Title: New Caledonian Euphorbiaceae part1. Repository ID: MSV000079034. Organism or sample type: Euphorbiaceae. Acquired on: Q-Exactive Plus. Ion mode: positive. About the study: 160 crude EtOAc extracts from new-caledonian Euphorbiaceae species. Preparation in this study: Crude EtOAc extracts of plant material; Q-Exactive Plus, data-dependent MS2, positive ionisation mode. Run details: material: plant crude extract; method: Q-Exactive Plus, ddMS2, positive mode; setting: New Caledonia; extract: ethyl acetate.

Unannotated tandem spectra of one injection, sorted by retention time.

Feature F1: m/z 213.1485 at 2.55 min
ProductMz:
97.0651,97.1015,71.0497,125.0961,213.1482,195.1379,83.0860,107.0858,67.0548,81.0703,55.0549,93.0702,109.1013,87.0444,95.0858,79.0547,85.0651,135.0803,55.0185,185.0597,177.1274,135.1170
abundance:
100,65,62,50,47,34,33,21,20,19,19,15,15,11,10,8,8,7,7,7,7,6

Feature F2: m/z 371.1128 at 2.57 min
ProductMz:
105.0338,91.0546,189.0545,123.0442,137.0597,339.1226,114.0916,175.0753,85.0288,185.0596,161.0596,177.0546,159.0439,203.0702,213.0551,217.0855,55.0186,147.0441,293.1166,149.0593,187.0387,321.1123
abundance:
100,28,13,11,11,10,9,8,7,7,7,6,6,6,6,5,5,5,5,4,4,3

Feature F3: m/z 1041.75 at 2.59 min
ProductMz:
1041.7483,1040.7460
abundance:
100,85

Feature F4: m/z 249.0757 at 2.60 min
ProductMz:
81.0339,105.0337,109.0286,69.0340,249.0751,53.0393,99.0444,123.0441,97.0287,127.0389,161.0596,106.0371,82.0372,71.0496,185.0592,85.0289,79.0547
abundance:
100,90,42,22,10,7,6,6,5,5,5,4,3,3,3,2,2

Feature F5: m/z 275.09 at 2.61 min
ProductMz:
131.0490,69.0340,127.0389,81.0339,93.0702,103.0544,137.0959,132.0524,121.1013,173.1322,109.0285,79.0547,121.0648,119.0856,85.0652,95.0858,131.0853,109.1012,83.0495,145.1011,97.0287
abundance:
100,20,10,8,6,6,5,5,4,4,4,3,2,2,2,2,2,2,2,2,2

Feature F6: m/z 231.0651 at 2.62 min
ProductMz:
105.0337,231.0647,109.0286,203.0701,185.0595,161.0595,213.0544,81.0339,175.0751,55.0185,71.0132,106.0372,157.0647,115.0544,143.0489,171.0440,131.0490,160.0513,129.0697,147.0807,189.0540,95.0493
abundance:
100,29,20,17,17,15,13,10,10,8,5,5,4,4,4,4,3,3,3,3,2,2

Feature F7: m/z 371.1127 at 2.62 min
ProductMz:
105.0337,189.0542,123.0441,161.0594,85.0287,185.0593,213.0544,203.0702,147.0439,114.0913,208.1410,64.0158,137.0596,175.0754,177.0546,109.1012,207.0650,135.1166,159.0439,207.1370,106.0371,55.0184
abundance:
100,12,11,9,7,6,6,5,5,5,5,5,5,5,5,5,4,4,4,4,4,4

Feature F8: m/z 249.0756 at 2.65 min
ProductMz:
81.0339,105.0336,109.0285,69.0340,249.0746,53.0392,123.0441,99.0443,97.0286,127.0389,161.0596,106.0370,82.0373,71.0497,79.0546,159.0801,187.0747,85.0288,95.0491,175.0754
abundance:
100,93,42,22,9,7,6,6,6,5,4,4,4,3,3,3,2,2,2,2

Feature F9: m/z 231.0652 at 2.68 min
ProductMz:
105.0337,231.0645,161.0595,185.0595,109.0285,213.0546,203.0701,55.0185,175.0750,81.0340,71.0133,157.0651,106.0371,63.9414,63.9452,147.0799,189.0541,129.0695,160.0513,186.0625
abundance:
100,28,20,19,18,17,15,12,11,9,7,4,4,4,4,4,3,3,3,2

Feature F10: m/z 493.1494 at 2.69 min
ProductMz:
91.0546,105.0338,335.0913,293.0807,245.0443,92.0579,317.0801,257.0440,244.0366,203.0339,239.0701,63.9748,336.0950,114.0915,167.0337
abundance:
100,42,18,9,5,5,4,4,4,4,3,3,3,2,2

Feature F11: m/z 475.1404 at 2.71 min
ProductMz:
91.0549,105.0341,335.0923,257.0448,317.0813,275.0555,293.0813,215.0342,221.0965,336.0956,239.0709,233.0449,244.0372,289.0863,279.1013,92.0583,307.0974,265.0862,95.0496,203.0339,249.0924,179.0342
abundance:
100,74,69,31,20,15,15,12,12,11,8,7,7,6,5,5,5,5,4,4,4,4

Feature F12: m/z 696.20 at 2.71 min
ProductMz:
249.0523,533.1425,425.0847,307.0789,289.0682,267.0629,321.0585,429.1158,534.1458,250.0554,426.0877,105.0339,430.1193,185.0422,91.0547,159.0054,489.1523,268.0657,322.0616,308.0826,290.0721,696.1984
abundance:
100,46,40,39,36,35,35,34,23,20,16,14,12,11,11,10,9,7,7,7,6,6
